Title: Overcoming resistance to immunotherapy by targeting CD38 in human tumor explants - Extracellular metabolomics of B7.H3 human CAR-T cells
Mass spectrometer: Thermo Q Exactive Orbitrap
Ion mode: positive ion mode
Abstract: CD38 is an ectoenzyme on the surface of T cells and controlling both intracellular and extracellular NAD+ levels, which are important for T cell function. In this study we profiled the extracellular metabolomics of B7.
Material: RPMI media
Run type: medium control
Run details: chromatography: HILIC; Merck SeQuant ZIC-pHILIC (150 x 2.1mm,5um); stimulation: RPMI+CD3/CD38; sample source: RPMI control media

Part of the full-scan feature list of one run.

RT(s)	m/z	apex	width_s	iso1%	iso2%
164	197.104	8.7e5	6	-	-
164	266.114	8.6e5	23	-	-
164	251.103	8.6e5	32	-	-
164	208.119	8.2e5	5	-	-
164	206.103	8.1e5	15	-	-
164	220.120	8.1e5	7	-	-
164	157.170	7.7e5	51	-	-
164	150.103	7.6e5	8	-	-
164	217.120	7.4e5	6	-	-
164	142.061	7.4e5	5	-	-
164	153.077	7.4e5	7	-	-
164	209.104	7.3e5	7	-	-
164	232.119	7.3e5	6	-	-
164	142.098	7.0e5	7	-	-
164	205.109	6.8e5	7	-	-
164	138.103	6.7e5	8	-	-
164	218.103	6.5e5	21	-	-
164	116.082	6.5e5	5	-	-
164	87.055	6.2e5	5	-	-
164	177.114	6.2e5	8	-	-
164	130.098	6.1e5	10	-	-
164	211.119	6.1e5	7	-	-
164	144.077	5.7e5	6	-	-
164	194.093	5.4e5	35	-	-
164	258.080	5.2e5	37	-	-
164	152.093	5.0e5	119	-	-
164	153.114	4.3e5	6	-	-
164	210.076	4.3e5	22	-	-
164	262.129	4.2e5	39	-	-
164	189.114	4.1e5	14	-	-
164	134.071	4.1e5	12	-	-
164	180.113	4.0e5	7	-	-
164	129.102	3.8e5	19	-	-
164	223.119	3.7e5	6	-	-
164	243.134	3.5e5	32	-	-
165	206.139	1.8e6	16	10	-
165	146.045	6.7e5	10	-	-
165	198.076	6.0e5	27	-	-
165	186.096	4.3e5	30	-	-
166	103.087	7.9e5	7	-	-
166	256.082	7.0e5	19	-	-
166	269.092	3.9e5	28	-	-
167	181.109	2.0e6	15	-	-
167	197.092	1.6e6	37	-	-
167	110.024	4.9e5	21	-	-
167	166.090	3.6e5	12	-	-
168	214.071	3.5e6	14	10	-
168	211.108	3.5e6	16	9	-
168	195.085	2.6e6	26	-	-
168	215.103	2.0e6	22	11	-
168	187.060	1.2e6	19	-	-
168	537.153	6.9e5	47	-	-
168	283.093	5.1e5	17	-	-
169	188.056	2.3e6	16	-	-
169	206.066	1.1e6	12	-	-
169	275.049	8.7e5	16	-	-
169	280.102	5.1e5	44	-	-
169	262.092	3.8e5	37	-	-
171	170.045	2.9e6	21	10	-
171	169.097	2.7e6	29	9	-
171	161.071	1.0e6	13	-	-
171	228.048	8.2e5	16	-	-
171	168.138	6.0e5	98	-	-
171	456.105	5.2e5	19	-	-
171	250.092	4.0e5	15	-	-
171	235.108	3.8e5	16	-	-
171	157.050	3.6e5	12	-	-
172	288.087	2.5e6	16	17	-
172	98.071	2.5e6	7	-	-
172	244.082	6.5e5	22	-	-
172	102.066	6.0e5	7	-	-
174	158.118	3.3e6	16	10	-
174	137.082	2.3e6	5	-	-
174	100.076	1.7e6	29	-	-
174	225.087	1.4e6	23	-	-
174	182.093	1.2e6	21	-	-
174	179.093	8.9e5	5	-	-
174	152.048	5.5e5	51	-	-
174	102.091	4.7e5	16	-	-
174	289.118	4.7e5	22	-	-
174	107.061	4.3e5	54	-	-
175	138.055	3.3e6	17	10	-
175	157.061	3.2e6	13	-	-
175	226.108	1.7e6	29	14	-
175	195.077	1.7e6	15	14	-
175	118.065	1.5e6	25	-	-
175	201.124	1.1e6	29	-	-
175	248.103	1.1e6	28	-	-
175	268.129	8.6e5	46	-	-
175	273.108	8.4e5	17	-	-
175	279.091	7.4e5	17	-	-
175	252.108	5.4e5	13	-	-
175	143.045	5.2e5	12	-	-
176	127.055	8.5e5	8	-	-
176	162.103	4.9e5	19	-	-
176	202.144	4.3e5	29	-	-
177	128.051	3.0e6	8	-	-
177	180.066	2.3e6	22	-	-
177	120.066	2.1e6	5	-	-
177	229.272	4.0e5	28	-	-
179	146.060	3.6e6	12	12	-
179	123.050	3.4e6	12	-	-
179	74.060	1.7e6	15	-	-
179	314.181	1.6e6	20	-	-
179	235.119	1.0e6	18	-	-
179	268.108	8.3e5	16	-	-
179	123.070	7.8e5	9	-	-
179	242.223	7.2e5	57	-	-
179	203.082	6.6e5	21	-	-
180	111.092	7.6e5	14	-	-
180	264.134	6.5e5	20	-	-
180	297.154	5.7e5	23	-	-
180	224.030	5.0e5	14	-	-
181	227.066	2.6e6	20	-	-
181	119.061	2.4e6	14	-	-
181	105.034	2.0e6	21	-	-
181	79.042	7.6e5	10	-	-
181	242.066	5.9e5	17	-	-
181	244.095	5.5e5	18	-	-
181	167.118	3.7e5	24	-	-
182	228.269	2.3e6	30	-	-
182	174.055	2.3e6	18	13	-
182	438.206	5.2e5	22	-	-
183	80.050	6.4e5	12	-	-
184	123.019	1.7e6	12	-	-
184	164.082	1.7e6	20	-	-
184	141.102	1.4e6	14	-	-
184	169.061	1.4e6	13	-	-
184	123.066	6.9e5	6	-	-
184	162.059	5.5e5	20	-	-
184	191.053	5.4e5	21	-	-
184	119.090	3.6e5	95	-	-
186	137.082	3.3e6	6	-	-
186	73.076	3.2e6	5	-	-
186	97.076	2.7e6	5	-	-
186	101.071	2.3e6	3	-	-
186	201.087	2.3e6	18	-	-
186	151.098	2.0e6	5	-	-
186	179.093	1.7e6	6	-	-
186	207.088	1.7e6	7	-	-
186	145.097	1.3e6	3	-	-
186	139.098	1.3e6	10	-	-
186	193.109	1.3e6	8	-	-
186	125.082	1.2e6	7	-	-
186	128.082	1.2e6	5	-	-
186	163.098	1.2e6	5	-	-
186	170.093	1.1e6	3	-	-
186	175.098	1.1e6	10	-	-
186	155.093	1.1e6	5	-	-
186	149.082	1.1e6	7	-	-
186	115.087	9.5e5	5	-	-
186	228.098	9.3e5	17	-	-
186	194.104	9.2e5	8	-	-
186	164.093	9.1e5	9	-	-
186	237.135	9.1e5	18	-	-
186	168.113	8.7e5	12	-	-
186	191.093	7.9e5	13	-	-
186	205.109	7.5e5	8	-	-
186	218.103	7.3e5	16	-	-
186	180.077	7.0e5	13	-	-
186	150.103	6.3e5	9	-	-
186	261.131	6.3e5	18	-	-
186	165.114	5.6e5	16	-	-
186	177.077	5.3e5	7	-	-
186	244.118	4.2e5	22	-	-
186	272.186	4.1e5	25	-	-
186	115.050	4.0e5	13	-	-
186	141.085	3.8e5	23	-	-
187	168.090	7.8e5	12	-	-
187	150.058	5.9e5	14	-	-
187	285.087	5.4e5	23	-	-
188	97.040	3.6e6	10	-	-
188	160.061	2.0e6	25	-	-
188	276.144	4.6e5	27	-	-
188	377.045	4.3e5	14	-	-
188	265.092	3.9e5	10	-	-
188	167.086	3.5e5	10	-	-
189	213.087	2.4e6	21	-	-
189	220.108	1.9e6	21	-	-
189	355.040	7.2e5	14	-	-
189	282.120	6.9e5	17	-	-
189	290.069	6.8e5	17	-	-
189	188.080	5.6e5	23	-	-
189	199.108	5.4e5	44	-	-
189	201.059	4.9e5	16	-	-
189	199.054	3.7e5	15	-	-
190	101.071	3.3e6	5	-	-
190	117.066	1.4e6	12	-	-
190	145.097	1.4e6	5	-	-
190	330.166	1.1e6	25	26	-
190	181.108	1.0e6	5	-	-
190	149.082	9.7e5	6	-	-
190	176.118	8.1e5	18	-	-
190	102.066	7.2e5	3	-	-
190	153.077	7.1e5	9	-	-
190	209.092	4.5e5	23	-	-
190	242.103	3.7e5	14	-	-
190	286.091	3.5e5	31	-	-
191	144.982	3.2e6	17	-	-
191	264.108	2.1e6	17	15	-
191	247.108	1.5e6	16	-	-
191	146.981	1.4e6	20	-	-
191	264.100	1.0e6	20	-	-
191	248.113	9.3e5	20	-	-
191	296.060	9.3e5	9	-	-
191	322.140	7.2e5	24	-	-
191	205.097	7.0e5	16	-	-
191	130.050	5.4e5	29	-	-
191	218.083	5.4e5	10	-	-
191	288.108	5.2e5	16	-	-
191	261.022	3.9e5	12	-	-
192	528.202	8.6e5	35	-	-
192	211.072	6.9e5	30	-	-
192	218.066	6.3e5	12	-	-
192	132.066	5.4e5	17	-	-
192	284.113	4.2e5	17	-	-
192	239.103	3.9e5	17	-	-
192	450.170	3.7e5	32	-	-
192	166.090	3.6e5	21	-	-
194	168.066	2.0e6	17	10	-
194	235.060	9.2e5	10	-	-
194	238.108	6.9e5	15	-	-
194	150.055	6.5e5	13	-	-
194	253.082	5.9e5	13	-	-
194	319.129	4.1e5	16	-	-
195	156.066	3.2e6	13	-	-
195	313.103	2.0e6	15	-	-
195	246.097	1.4e6	18	-	-
195	234.097	1.3e6	25	-	-
195	399.028	1.2e6	17	25	-
195	279.098	9.9e5	16	-	-
195	230.103	8.4e5	22	-	-
195	200.201	6.9e5	157	-	-
196	216.050	1.6e6	12	-	-
196	216.087	7.4e5	21	-	-
196	283.122	4.1e5	109	-	-
197	126.066	2.3e6	19	-	-
197	280.129	2.0e6	23	-	-
197	245.113	1.6e6	19	-	-
197	297.108	1.1e6	29	-	-
197	270.155	1.1e6	25	-	-
197	148.087	7.5e5	19	-	-
197	198.076	6.1e5	44	-	-
197	172.097	5.9e5	30	-	-
197	272.113	5.4e5	32	-	-
197	164.067	4.6e5	32	-	-
197	203.139	4.5e5	14	-	-
197	267.098	4.4e5	36	-	-
197	125.107	3.7e5	24	-	-
198	253.128	1.5e6	24	-	-
198	290.102	1.4e6	22	15	-
198	266.139	1.2e6	20	18	-
198	244.154	7.8e5	23	-	-
198	302.123	6.4e5	22	-	-
199	172.061	1.4e6	13	-	-
201	266.102	7.9e5	21	-	-
201	140.071	5.8e5	24	-	-
201	254.093	3.8e5	22	-	-
201	295.140	3.5e5	56	-	-
203	197.104	2.1e6	14	-	-
203	246.134	9.2e5	38	-	-
204	137.082	2.7e6	5	-	-
204	98.071	2.4e6	5	-	-
204	122.071	2.1e6	5	-	-
204	73.076	1.9e6	5	-	-
204	154.098	1.8e6	5	-	-
204	151.098	1.7e6	5	-	-
204	101.071	1.7e6	5	-	-
204	156.077	1.6e6	8	-	-
204	110.071	1.5e6	5	-	-
204	179.093	1.3e6	5	-	-
204	149.082	1.2e6	5	-	-
204	193.109	1.2e6	7	-	-
204	163.098	1.2e6	5	-	-
204	155.093	9.9e5	8	-	-
204	138.066	9.8e5	14	-	-
204	97.076	9.8e5	5	-	-
204	145.097	9.8e5	6	-	-
204	181.109	9.8e5	6	-	-
204	207.124	9.8e5	30	-	-
204	125.082	9.1e5	5	-	-
204	165.077	8.5e5	6	-	-
204	123.067	8.4e5	7	-	-
204	175.098	7.8e5	7	-	-
204	117.066	7.8e5	8	-	-
204	327.098	7.6e5	24	-	-
204	168.113	7.5e5	7	-	-
204	220.119	7.4e5	8	-	-
204	141.077	7.4e5	7	-	-
204	169.109	7.4e5	6	-	-
204	194.104	6.8e5	8	-	-
204	168.077	6.6e5	5	-	-
204	139.098	6.6e5	7	-	-
204	196.108	6.5e5	31	-	-
204	153.077	6.2e5	6	-	-
204	115.087	6.0e5	6	-	-
204	208.120	5.8e5	9	-	-
204	205.109	5.8e5	6	-	-
204	150.103	5.7e5	5	-	-
204	126.103	5.6e5	5	-	-
204	217.071	5.6e5	16	-	-
204	229.119	5.5e5	42	-	-
204	206.104	5.4e5	8	-	-
204	165.114	5.4e5	5	-	-
204	195.088	5.3e5	5	-	-
204	138.103	5.2e5	6	-	-
204	142.098	5.1e5	6	-	-
204	164.093	5.0e5	8	-	-
204	177.114	5.0e5	5	-	-
204	185.082	4.5e5	21	-	-
204	288.119	4.4e5	15	-	-
204	212.056	4.2e5	17	-	-
204	224.103	3.8e5	88	-	-
204	297.145	3.8e5	36	-	-
204	259.129	3.6e5	6	-	-
205	187.108	1.5e6	15	-	-
205	88.076	1.3e6	74	-	-
205	301.103	9.7e5	27	-	-
206	272.061	1.5e6	12	-	-
206	277.016	4.9e5	13	-	-
208	326.125	2.4e6	9	11	-
208	430.099	6.7e5	9	-	-
208	325.129	5.9e5	8	-	-
208	185.056	4.5e5	14	-	-
208	255.034	3.9e5	12	-	-
208	309.099	3.8e5	7	-	-
209	221.104	1.9e6	17	11	-
209	120.056	7.0e5	13	-	-
209	160.133	6.2e5	19	-	-
209	429.103	3.9e5	7	-	-
210	343.131	3.0e6	10	16	-
210	232.082	2.4e6	16	11	14
210	216.069	9.9e5	23	-	-
210	121.076	9.0e5	23	-	-
210	342.134	8.0e5	9	-	-
210	254.064	5.4e5	13	-	-
210	289.066	3.6e5	14	-	-
211	268.118	1.6e6	22	15	-
211	201.087	1.5e6	14	-	-
211	153.066	1.4e6	38	-	-
211	274.092	8.4e5	16	-	-
211	120.068	8.0e5	15	-	-
211	265.118	5.3e5	22	-	-
211	184.134	5.0e5	19	-	-
211	286.104	4.7e5	19	-	-
211	273.072	3.6e5	13	-	-
212	186.090	9.2e5	13	-	-
212	188.092	9.1e5	19	-	-
212	129.102	3.9e5	26	-	-
213	242.114	3.4e6	31	10	-
213	289.103	2.0e6	16	-	-
213	144.066	1.0e6	15	-	-
213	154.061	7.6e5	19	-	-
213	233.092	5.8e5	21	-	-
215	185.102	7.2e5	6	-	-
215	142.050	7.1e5	29	-	-
215	187.097	6.7e5	16	-	-
215	211.089	3.7e5	13	-	-
215	245.150	3.6e5	42	-	-
216	184.061	3.1e6	15	12	-
216	269.113	4.4e5	46	-	-
216	113.067	3.6e5	9	-	-
217	200.103	6.2e5	17	-	-
217	137.046	5.2e5	16	-	-
218	98.071	2.8e6	5	-	-
218	73.076	2.4e6	6	-	-
218	245.066	2.0e6	14	-	-
218	109.076	2.0e6	19	14	-
218	137.082	1.1e6	7	-	-
218	127.050	1.1e6	13	-	-
218	142.086	8.2e5	14	-	-
218	102.066	7.8e5	16	-	-
218	150.066	6.2e5	15	-	-
218	87.055	5.7e5	7	-	-
218	114.068	5.6e5	12	-	-
218	328.120	5.1e5	10	-	-
218	142.098	4.0e5	5	-	-
219	384.129	2.5e6	41	-	-
219	136.087	1.7e6	16	-	-
219	362.152	1.0e6	12	-	-
219	169.050	8.8e5	15	-	-
219	138.019	5.4e5	10	-	-
219	120.045	4.9e5	22	-	-
219	215.054	4.4e5	13	-	-
220	187.060	2.5e6	15	12	-
220	182.045	1.1e6	10	-	-
220	248.077	6.3e5	15	-	-
221	151.062	2.9e6	10	-	-
221	145.072	2.9e6	14	-	-
221	170.071	1.9e6	10	-	-
221	118.065	7.9e5	21	-	-
221	73.040	6.1e5	14	-	-
221	376.143	5.3e5	20	-	-
221	399.128	4.0e5	26	-	-
223	274.055	3.3e6	16	-	-
223	86.060	1.6e6	22	-	-
223	116.046	9.6e5	14	-	-
223	283.104	9.5e5	19	-	-
223	177.066	4.7e5	28	-	-
224	195.077	2.7e6	31	-	-
